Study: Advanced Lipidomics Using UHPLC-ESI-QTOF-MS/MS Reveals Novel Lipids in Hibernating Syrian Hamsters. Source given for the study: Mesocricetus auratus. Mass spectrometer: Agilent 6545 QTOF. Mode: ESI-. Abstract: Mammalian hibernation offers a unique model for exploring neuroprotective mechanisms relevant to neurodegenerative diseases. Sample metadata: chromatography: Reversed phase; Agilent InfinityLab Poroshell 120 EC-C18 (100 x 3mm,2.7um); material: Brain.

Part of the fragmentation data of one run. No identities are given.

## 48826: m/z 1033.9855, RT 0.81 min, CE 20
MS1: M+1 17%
112.986 100
68.996 8

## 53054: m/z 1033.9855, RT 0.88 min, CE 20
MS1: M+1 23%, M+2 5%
112.985 100
68.996 6

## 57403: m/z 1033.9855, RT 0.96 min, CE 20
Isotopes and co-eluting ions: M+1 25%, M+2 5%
112.985 100
68.995 8

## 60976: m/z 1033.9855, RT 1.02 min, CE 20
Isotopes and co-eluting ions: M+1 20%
112.985 100
68.995 12
1033.987 8

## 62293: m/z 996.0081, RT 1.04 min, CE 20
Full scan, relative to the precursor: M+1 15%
581.957 100
469.945 49
805.982 45
693.952 32
603.961 24
789.991 20
309.093 19
357.929 15
61.986 15
474.923 13
200.857 13
545.630 13
916.649 12
903.220 11
325.883 11
593.979 11
253.053 10
857.701 10
966.894 10
259.048 9
450.142 9
404.250 9
245.918 9
377.071 9
139.910 9
830.614 9
727.990 8
455.029 8

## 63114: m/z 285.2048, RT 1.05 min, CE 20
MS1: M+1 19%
59.014 100
225.159 33
84.023 16
223.208 15
57.036 14
111.081 11
267.196 11
207.171 9
285.209 8
113.094 8
99.043 7
189.963 6
249.185 4
225.192 4

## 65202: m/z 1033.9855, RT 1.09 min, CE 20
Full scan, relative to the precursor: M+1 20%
112.986 100
68.995 9

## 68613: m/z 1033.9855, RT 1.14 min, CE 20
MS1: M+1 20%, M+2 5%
112.986 100
68.996 10

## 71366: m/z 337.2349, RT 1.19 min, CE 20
319.226 100
337.236 25
44.998 16
255.230 12
305.238 12
165.128 11
61.987 11
239.783 10
208.856 9
180.104 9
275.238 9
144.076 8
320.231 8
175.921 7
59.013 6
60.021 6
257.226 6
155.069 6
73.027 6
209.116 5
197.156 5
109.105 5
223.120 5
151.113 5
41.017 5
157.087 5
320.250 4

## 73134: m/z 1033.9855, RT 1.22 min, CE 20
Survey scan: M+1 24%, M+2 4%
112.985 100
68.996 9

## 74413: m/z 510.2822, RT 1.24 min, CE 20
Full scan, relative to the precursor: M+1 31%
295.227 100
296.229 17
152.994 12
451.324 11
170.062 9
214.044 9
510.283 9
183.100 8
150.976 7
196.036 7
428.425 7
434.373 7
492.269 7
248.919 6
110.986 6
113.056 6
54.040 6
409.879 5
380.145 5
150.820 5
101.024 5
476.272 5
283.047 4
478.275 4

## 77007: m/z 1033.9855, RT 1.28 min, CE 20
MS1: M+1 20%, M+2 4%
112.985 100
68.995 10
1033.988 6

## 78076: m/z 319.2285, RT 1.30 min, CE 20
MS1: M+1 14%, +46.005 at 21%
319.229 100
97.065 49
127.077 28
167.111 25
179.107 24
168.110 24
139.110 18
301.214 18
79.955 16
259.204 16
203.180 14
74.024 14
166.823 14
204.988 12
57.035 12
123.917 12
155.068 10
248.957 5
65.004 4
242.118 3

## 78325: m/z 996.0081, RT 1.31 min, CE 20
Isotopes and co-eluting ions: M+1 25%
581.956 100
379.931 47
469.945 42
805.982 39
603.958 37
693.969 37
357.927 27
593.980 21
369.954 17
727.997 15
894.249 15
936.337 15
61.989 13
481.963 12
616.971 12
503.964 11
378.393 11
818.371 11
482.961 10
121.063 10
827.982 9
718.445 9
966.046 8
356.119 8
311.854 8
230.242 8
75.008 7
940.903 7

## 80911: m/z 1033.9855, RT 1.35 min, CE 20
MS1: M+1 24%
112.985 100
68.995 11
1033.993 5

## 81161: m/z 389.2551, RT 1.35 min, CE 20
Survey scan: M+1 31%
135.030 100
59.013 28
312.248 8
143.992 7
65.016 7
371.254 6
322.143 6
260.987 4
342.873 4

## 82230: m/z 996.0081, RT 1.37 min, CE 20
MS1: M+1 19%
581.957 100
469.945 95
805.986 46
693.967 42
789.988 25
357.926 19
70.996 19
196.036 19
603.965 19
225.808 19
705.995 18
151.019 16
470.948 14
478.268 13
81.964 12
219.905 12
935.810 12
829.552 12
455.838 11
996.004 11
387.860 11
481.963 11
858.995 11
574.093 11
379.932 10
806.982 10
664.291 10
831.895 9

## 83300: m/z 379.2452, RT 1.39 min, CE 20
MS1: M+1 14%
297.243 100
279.231 13
85.006 13
293.775 12
359.201 11
298.241 11
319.226 10
101.024 9
299.202 7
100.968 7
317.204 7
318.213 7
301.216 6
252.104 6
198.919 6
177.094 5
70.980 5
182.973 4

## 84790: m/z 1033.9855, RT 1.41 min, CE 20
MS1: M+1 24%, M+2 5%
112.985 100
68.996 8

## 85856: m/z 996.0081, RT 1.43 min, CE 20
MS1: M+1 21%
469.944 100
581.960 54
603.959 37
693.976 36
805.990 32
827.985 28
935.055 22
568.505 20
876.523 18
705.972 17
481.961 16
958.129 16
957.581 15
245.913 15
379.935 15
243.022 15
996.018 14
146.850 14
727.995 14
357.926 14
976.057 13
151.020 12
570.759 12
949.179 12
593.979 12
482.778 12
884.500 12
344.283 11

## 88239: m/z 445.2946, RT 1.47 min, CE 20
401.304 100
445.292 89
282.958 43
278.946 33
237.116 24
83.012 24
171.165 22
192.221 20
319.218 19
166.000 16
124.054 15
183.001 14
85.030 14
280.865 13
121.067 11
383.296 9
361.259 9
326.090 8
388.011 7
245.121 6
281.000 6
385.182 6
393.182 5

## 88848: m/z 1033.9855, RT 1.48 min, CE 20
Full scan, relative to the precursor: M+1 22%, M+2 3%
112.985 100
68.995 9

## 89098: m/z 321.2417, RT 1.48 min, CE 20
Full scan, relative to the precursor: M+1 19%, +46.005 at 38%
321.243 100
207.135 13
112.986 12
99.052 11
168.110 10
156.988 10
177.163 10
303.231 8
278.170 8
139.869 7
213.145 5
78.959 5
277.254 5
162.069 5
113.096 4
250.929 4
197.044 4
259.243 3
233.151 3
242.881 3
112.879 2

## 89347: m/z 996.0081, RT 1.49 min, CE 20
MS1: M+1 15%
581.960 100
469.947 77
357.932 53
693.970 42
151.022 31
805.984 21
177.026 19
928.979 19
233.008 19
379.930 18
643.393 15
603.960 15
664.337 14
446.735 14
124.960 12
955.968 11
975.731 11
195.987 10
789.990 10
201.760 9
472.389 9
489.351 8
556.495 8
298.217 8
954.915 8
806.984 7
483.794 7
694.972 7

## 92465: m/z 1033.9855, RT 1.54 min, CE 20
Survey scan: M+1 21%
112.985 100
68.995 7

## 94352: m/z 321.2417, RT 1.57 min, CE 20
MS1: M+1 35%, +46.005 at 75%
321.242 100
155.142 19
179.917 15
182.161 11
304.940 9
207.176 9
277.178 8
317.129 7
261.093 6
59.015 6
153.093 5
58.053 4
303.231 3
289.154 3
162.186 2
155.068 1

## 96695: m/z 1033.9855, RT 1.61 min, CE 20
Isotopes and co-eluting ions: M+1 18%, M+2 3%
112.985 100
68.995 11

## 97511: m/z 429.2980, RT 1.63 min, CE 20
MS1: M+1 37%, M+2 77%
385.311 100
59.014 26
429.302 20
386.312 8
369.275 7
329.283 7
109.065 4
295.227 4

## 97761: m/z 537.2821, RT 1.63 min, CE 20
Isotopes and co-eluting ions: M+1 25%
537.284 100
131.034 76
423.251 71
255.231 47
85.008 22
113.025 15
281.042 7
443.321 7
424.257 6
167.009 5
437.267 4
291.196 4
349.215 4
405.239 4
145.049 4
409.232 3
323.254 3
236.998 3

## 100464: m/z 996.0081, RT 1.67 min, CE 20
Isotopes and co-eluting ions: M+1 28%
581.954 100
805.987 76
469.945 64
379.934 58
357.931 50
603.966 44
380.937 21
651.953 20
845.098 19
131.011 18
693.974 18
113.001 17
775.379 15
721.662 14
445.297 14
122.967 13
750.501 12
111.007 12
801.725 12
700.012 11
455.855 11
193.088 11
369.944 11
335.036 11
503.972 10
956.978 10
923.754 10
579.815 9

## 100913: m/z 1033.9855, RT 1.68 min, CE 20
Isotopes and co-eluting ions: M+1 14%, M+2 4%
112.985 100
68.996 8

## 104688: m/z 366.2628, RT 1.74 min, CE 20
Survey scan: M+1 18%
366.264 100
322.274 40
283.269 16
44.041 9
285.132 8
323.281 6
348.260 6
233.146 5
128.961 4
254.171 3
115.991 2
323.010 2

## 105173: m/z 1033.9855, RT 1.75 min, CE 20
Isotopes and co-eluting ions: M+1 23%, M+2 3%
112.986 100
68.996 9

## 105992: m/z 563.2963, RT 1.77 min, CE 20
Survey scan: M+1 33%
131.034 100
449.267 89
563.298 73
281.247 28
113.025 23
351.908 12
463.280 10
311.087 10
380.782 10
116.980 9
404.364 9
145.046 9
85.006 8
399.485 8
464.284 7
297.246 7
528.781 7
87.043 6
360.712 6
282.253 5
123.045 5
131.012 5
382.909 4
487.162 4

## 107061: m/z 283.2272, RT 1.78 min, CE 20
237.222 100
78.959 56
283.228 50
200.955 31
59.013 30
74.027 17
116.939 12
225.990 12
265.219 7
79.042 5
234.165 5
238.230 4

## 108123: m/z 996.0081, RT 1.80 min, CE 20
603.957 100
469.943 72
581.958 72
357.932 60
805.983 44
827.991 27
481.967 23
582.960 22
878.275 20
844.422 17
96.972 16
453.940 16
838.454 16
672.475 14
716.063 14
673.584 14
536.963 13
565.954 13
694.973 12
735.415 12
963.375 12
151.014 11
572.887 11
727.977 11
75.009 11
270.097 11
379.935 11
358.217 11

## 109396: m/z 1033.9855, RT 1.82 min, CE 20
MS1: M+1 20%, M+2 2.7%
112.986 100
68.996 10
1033.989 5

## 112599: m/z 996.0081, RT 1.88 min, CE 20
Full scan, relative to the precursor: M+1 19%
469.942 100
805.984 77
603.959 75
581.961 57
357.930 44
693.975 30
565.958 30
892.040 28
716.137 20
957.986 19
816.403 17
922.223 17
141.018 16
593.971 16
789.983 14
891.567 13
53.912 12
596.013 10
781.516 10
75.010 9
799.346 9
161.164 8
381.875 7
751.463 7
296.240 7
379.929 7
224.218 6
827.982 6

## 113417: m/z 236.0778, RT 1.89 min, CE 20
132.050 100
79.938 90
149.026 86
63.963 77
79.980 43
184.230 30
78.959 25
72.011 17

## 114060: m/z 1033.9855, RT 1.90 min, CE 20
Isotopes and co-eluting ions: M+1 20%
112.985 100
1033.986 7
68.996 5

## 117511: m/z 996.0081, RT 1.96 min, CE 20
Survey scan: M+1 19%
581.958 100
693.972 96
603.962 70
805.987 55
469.944 35
727.993 30
565.955 28
379.929 25
691.899 20
380.199 20
357.931 19
462.891 16
649.656 15
369.950 14
984.903 14
630.544 13
756.281 13
462.457 12
761.832 12
265.836 12
705.991 11
503.963 11
697.522 11
341.935 11
215.796 10
380.667 10
410.858 10
966.311 10

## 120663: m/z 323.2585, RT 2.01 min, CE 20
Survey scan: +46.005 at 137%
323.260 100
305.214 28
308.733 23
255.236 21
146.833 20
143.106 19
161.093 15
279.264 14
57.052 14
59.015 12
245.096 12
235.913 11
148.175 9
113.021 8
83.869 8
91.900 8
78.959 7
63.022 6
200.926 6
199.132 5
232.913 3

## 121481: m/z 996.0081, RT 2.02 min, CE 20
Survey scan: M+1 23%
581.956 100
469.944 69
603.957 62
357.932 60
805.975 43
693.966 40
379.933 33
738.343 25
122.967 21
593.976 21
629.907 20
338.665 18
74.933 17
956.034 16
738.176 16
755.948 15
709.365 15
310.298 15
959.870 15
392.652 14
706.003 14
827.981 13
728.015 11
524.279 11
593.547 11
654.163 11
358.928 11
351.739 11

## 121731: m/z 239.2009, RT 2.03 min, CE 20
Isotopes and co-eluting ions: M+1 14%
239.197 100
83.047 50
93.036 28
71.899 27
156.921 26
48.078 22
151.113 21
218.906 14
207.042 13
154.072 7

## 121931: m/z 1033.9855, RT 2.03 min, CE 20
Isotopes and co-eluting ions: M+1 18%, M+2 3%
112.985 100
68.995 8

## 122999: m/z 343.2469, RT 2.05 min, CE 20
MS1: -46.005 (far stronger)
323.241 100
43.001 12
282.866 7
100.968 6
270.228 6
324.242 5
343.247 5
140.124 5
145.049 5
314.196 5
59.013 4
314.902 4

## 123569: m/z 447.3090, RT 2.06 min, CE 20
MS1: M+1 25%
447.310 100
282.956 27
385.312 20
200.952 20
429.303 15
119.049 13
364.871 10
279.237 9
295.225 8
441.471 8
325.188 7
65.004 7
406.993 7
408.277 6
367.303 6
275.228 6
200.887 5
403.318 5
333.283 4
296.232 4
289.255 4
41.070 4
347.139 3
209.202 3
350.053 3
429.772 3
216.016 3
392.769 3

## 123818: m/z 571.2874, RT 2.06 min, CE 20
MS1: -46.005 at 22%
571.286 100
548.782 26
371.022 18
431.806 16
364.961 14
208.985 13
125.006 12
504.854 12
325.250 11
161.009 11
184.783 11
561.285 10
325.188 9
502.343 8
493.313 8
193.084 7
567.138 7
457.147 7
102.993 7
485.125 7
101.023 7
320.181 7
194.085 7
260.240 6
407.225 6
405.375 6
278.187 6
506.265 5

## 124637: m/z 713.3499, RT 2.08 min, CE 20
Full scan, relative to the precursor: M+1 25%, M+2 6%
713.350 100
131.034 12
241.006 3
529.005 3
141.018 2
599.325 2
450.918 2
315.029 2
177.089 2
126.136 2
683.151 2
571.823 1
520.472 1
608.181 1
518.723 1
615.522 1
551.857 1
441.485 1
181.084 1
118.152 1
653.844 1
291.208 1
393.334 1
325.746 1
435.670 1
551.311 1
561.203 1
611.614 1

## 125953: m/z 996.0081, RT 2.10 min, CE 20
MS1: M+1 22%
581.958 100
469.945 65
603.956 52
357.930 52
805.978 32
693.974 26
379.931 20
427.168 16
593.972 15
182.969 14
603.998 13
212.794 13
151.014 12
705.982 12
465.969 12
481.961 11
491.945 10
925.563 9
945.938 9
887.417 9
218.891 9
677.984 9
386.118 8
866.046 8
578.072 8
805.918 8
339.357 8
520.884 8

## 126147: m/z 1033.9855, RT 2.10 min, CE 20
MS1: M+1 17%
112.985 100
68.996 9
1033.985 4
